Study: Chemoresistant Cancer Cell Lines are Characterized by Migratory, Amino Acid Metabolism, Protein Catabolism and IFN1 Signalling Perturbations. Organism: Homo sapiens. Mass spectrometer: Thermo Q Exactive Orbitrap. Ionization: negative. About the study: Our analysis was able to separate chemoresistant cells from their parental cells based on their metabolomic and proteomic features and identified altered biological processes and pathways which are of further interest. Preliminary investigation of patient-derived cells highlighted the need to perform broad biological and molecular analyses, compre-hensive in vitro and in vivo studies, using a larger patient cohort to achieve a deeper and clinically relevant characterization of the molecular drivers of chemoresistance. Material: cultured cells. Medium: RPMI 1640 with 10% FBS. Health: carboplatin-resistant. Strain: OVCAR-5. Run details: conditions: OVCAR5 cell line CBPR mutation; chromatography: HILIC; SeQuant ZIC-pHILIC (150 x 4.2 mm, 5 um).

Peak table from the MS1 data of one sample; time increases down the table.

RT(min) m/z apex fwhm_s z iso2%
19.12 218.9132 6.0e5 56 - -
19.12 476.7268 5.1e5 35 - -
19.12 362.8597 4.3e5 46 - -
19.12 486.7514 3.4e5 9 - -
19.14 187.8662 2.1e6 200 - -
19.14 196.8664 1.3e6 238 - -
19.14 736.6420 5.8e5 37 - -
19.14 116.9693 3.0e5 15 - -
19.14 203.8537 2.3e5 165 - -
19.15 636.6854 1.3e6 37 - -
19.15 190.8916 4.7e5 77 - -
19.17 337.8203 3.4e5 34 - -
19.17 640.6821 2.2e5 27 - -
19.18 185.8680 2.3e6 221 - -
19.20 276.7987 6.1e5 168 - -
19.20 392.7829 3.5e5 12 - -
19.20 637.6875 2.6e5 27 - -
19.20 303.7304 2.3e5 30 - -
19.23 116.9756 2.6e5 16 - -
19.28 98.9489 3.6e5 22 - -
19.31 205.8117 2.7e5 47 - -
19.31 836.5975 2.7e5 34 - -
19.31 134.8545 2.5e5 37 - -
19.31 116.9505 2.4e5 17 - -
19.34 205.8675 2.3e5 11 - -
19.43 116.9508 2.2e5 27 - -
19.60 616.9815 3.2e5 13 - -
19.61 94.9804 1.9e6 5 - -
19.63 579.0259 1.1e6 11 1 -
19.63 289.0097 2.3e5 10 - -
19.70 94.9804 1.8e6 5 - -
19.75 96.9694 1.3e6 43 - -
19.78 94.9804 1.9e6 5 - -
19.84 248.0230 2.2e5 17 - -
19.90 94.9804 1.9e6 33 - -
19.92 96.9694 1.4e6 10 - -
20.15 105.9357 1.2e6 93 - -
20.16 96.9694 1.4e6 12 - -
20.20 159.5273 4.5e5 7 - -
20.21 302.0513 5.9e5 7 1 -
20.21 358.0178 2.3e5 7 - -
20.30 96.9694 1.5e6 8 - -
20.33 238.7562 6.4e5 82 - -
20.33 328.6644 3.2e5 60 - -
20.35 204.9130 3.4e5 41 - -
20.40 94.9804 1.8e6 5 - -
20.41 212.7999 1.0e6 94 - -
20.43 214.7977 1.5e6 95 - -
20.43 332.6595 8.6e5 61 - -
20.43 218.7929 2.3e5 84 - -
20.47 94.9804 1.8e6 6 - -
20.47 216.7952 8.8e5 91 - -
20.47 216.9810 3.0e5 15 - -
20.57 94.9804 1.8e6 32 - -
20.58 330.6620 7.4e5 65 - -
20.71 334.6572 5.6e5 62 - -
20.74 96.9694 1.7e6 26 - -
20.75 156.9430 3.1e5 50 - -
20.92 137.9537 3.1e5 158 - -
20.96 100.9854 9.5e5 13 - -
21.03 96.9694 1.9e6 18 - -
21.16 100.9854 9.1e5 8 - -
21.17 94.9804 1.8e6 276 - -
21.17 514.3269 5.4e5 16 1 -
21.17 230.9784 3.2e5 12 - -
21.17 251.0411 2.3e5 13 - -
21.19 228.9807 4.6e5 11 - -
21.19 285.1540 2.9e5 12 - -
21.19 487.3048 2.6e5 14 1 43
21.20 683.2660 2.6e5 60 1 16
21.20 211.0063 2.3e5 14 - -
21.30 100.9854 8.5e5 8 - -
21.41 100.9854 8.6e5 20 - -
21.50 96.9694 2.2e6 28 - -
21.50 90.9711 4.4e5 21 - -
21.52 158.9438 2.3e5 146 - -
21.81 105.9356 7.6e5 11 - -
21.83 90.9711 4.3e5 26 - -
21.91 145.0980 1.8e6 15 1 -
21.94 242.9964 2.2e5 16 - -
22.02 105.9357 7.8e5 20 - -
22.07 100.9854 7.4e5 8 - -
22.29 216.9279 2.5e5 100 - -
22.30 90.9712 3.8e5 9 - -
22.30 194.9460 3.0e5 94 - -
22.37 94.9928 2.3e5 9 - -
22.46 153.0667 3.5e5 55 1 -
22.55 94.9928 2.7e5 10 - -
22.60 105.9357 7.2e5 24 - -
22.65 100.9854 6.8e5 16 - -
22.76 105.9357 6.8e5 9 - -
22.79 90.9712 4.4e5 22 - -
22.89 96.9694 2.6e6 4 - -
22.89 94.9928 3.2e5 9 - -
22.93 96.9694 2.6e6 6 - -
22.93 90.9711 4.2e5 39 - -
22.98 100.9854 6.6e5 72 - -
23.00 172.9577 2.6e5 48 - -
23.03 96.9694 2.5e6 7 - -
23.09 94.9928 3.7e5 23 - -
23.09 293.0631 3.2e5 37 - -
23.12 105.9357 7.3e5 37 - -
23.14 173.1164 2.5e5 25 - -
23.17 174.1074 2.3e6 24 1 -
23.17 195.0860 8.8e5 29 1 -
23.17 369.1976 6.3e5 21 - -
23.17 253.0281 3.0e5 30 - -
23.17 156.0776 2.9e5 23 - -
23.17 619.3031 2.4e5 16 - -
23.18 347.2155 1.4e6 19 1 -
23.18 271.0809 7.9e5 28 - -
23.18 445.1922 2.8e5 25 1 -
23.18 257.0865 2.6e5 26 - -
23.20 174.1009 3.9e5 26 - -
23.21 521.3264 4.6e5 16 1 -
23.23 229.0616 2.8e5 31 - -
23.26 183.1123 5.4e5 23 - -
23.51 96.9694 2.3e6 34 - -
23.51 105.9357 6.6e5 7 - -
23.81 94.9928 5.0e5 38 - -
23.81 216.7952 4.0e5 139 - -
23.82 90.9711 4.3e5 15 - -
23.95 105.9357 6.1e5 11 - -
24.00 90.9711 4.2e5 17 - -
24.04 105.9357 6.3e5 17 - -
24.06 96.9694 2.1e6 6 - -
24.14 96.9694 2.2e6 11 - -
24.14 214.7976 6.5e5 186 - -
24.14 212.7999 4.4e5 130 - -
24.14 330.6619 4.2e5 120 - -
24.20 238.7561 2.6e5 133 - -
24.23 100.9854 6.1e5 20 - -
24.33 96.9694 2.1e6 10 - -
24.33 105.9357 5.4e5 8 - -
24.33 332.6595 4.7e5 142 - -
24.33 90.9711 4.1e5 11 - -
24.39 230.7659 2.6e6 152 - -
24.39 236.7586 1.3e6 198 - -
24.39 334.6571 2.9e5 143 - -
24.42 100.9854 6.1e5 8 - -
24.44 90.9711 4.1e5 15 - -
24.55 105.9357 5.5e5 4 - -
24.57 96.9694 2.1e6 19 - -
24.58 100.9854 6.0e5 11 - -
24.72 94.9928 5.8e5 150 - -
24.72 105.9357 5.5e5 15 - -
24.72 90.9711 4.3e5 11 - -
24.88 105.9357 5.4e5 12 - -
24.90 100.9854 5.7e5 40 - -
24.98 90.9711 4.2e5 23 - -
25.14 105.9357 5.6e5 20 - -
25.34 96.9694 1.6e6 10 - -
25.50 100.9854 5.5e5 15 - -
25.50 105.9357 4.8e5 5 - -
25.52 90.9711 4.7e5 35 - -
25.63 105.9357 4.9e5 15 - -
25.72 100.9854 5.5e5 9 - -
25.98 100.9854 5.7e5 28 - -
25.99 90.9711 4.9e5 43 - -
26.10 105.9357 4.8e5 20 - -
26.31 118.9334 6.4e5 221 - -
26.31 105.9357 5.1e5 15 - -
26.38 100.9854 6.1e5 23 - -
26.55 156.9429 2.3e5 132 - -
26.60 105.9357 4.9e5 5 - -
26.71 105.9357 5.0e5 7 - -
26.77 105.9357 5.1e5 10 - -
26.79 100.9854 5.5e5 9 - -
26.98 100.9854 6.1e5 14 - -
26.98 138.8599 3.1e5 8 - -
26.99 174.8280 2.0e6 5 - -
26.99 316.7259 1.5e6 7 - -
26.99 197.8518 8.5e5 5 - -
26.99 227.7931 8.0e5 7 - -
26.99 154.9472 7.0e5 8 - -
26.99 195.8548 6.4e5 5 - -
26.99 199.8495 5.3e5 5 - -
26.99 383.6971 4.5e5 7 - -
26.99 385.6953 4.4e5 6 - -
26.99 176.8254 4.3e5 5 - -
26.99 235.9534 3.9e5 5 - -
26.99 96.9770 3.7e5 4 - -
26.99 318.7236 3.2e5 7 - -
26.99 98.9666 2.8e5 9 - -
26.99 381.6990 2.4e5 7 - -
26.99 387.6932 2.3e5 5 - -
27.01 208.9343 2.2e6 6 - -
27.01 403.6608 1.5e6 7 - -
27.01 401.6628 1.5e6 7 - -
27.01 293.1754 1.3e6 9 1 -
27.01 127.8971 1.1e6 7 - -
27.01 210.9312 9.0e5 6 - -
27.01 405.6585 8.9e5 7 - -
27.01 399.6649 7.4e5 7 - -
27.01 232.9244 5.6e5 6 - -
27.01 218.8278 5.0e5 7 - -
27.01 286.9116 4.4e5 5 - -
27.01 173.8293 4.1e5 7 - -
27.01 490.5955 3.7e5 7 - -
27.01 173.9571 3.3e5 9 1 -
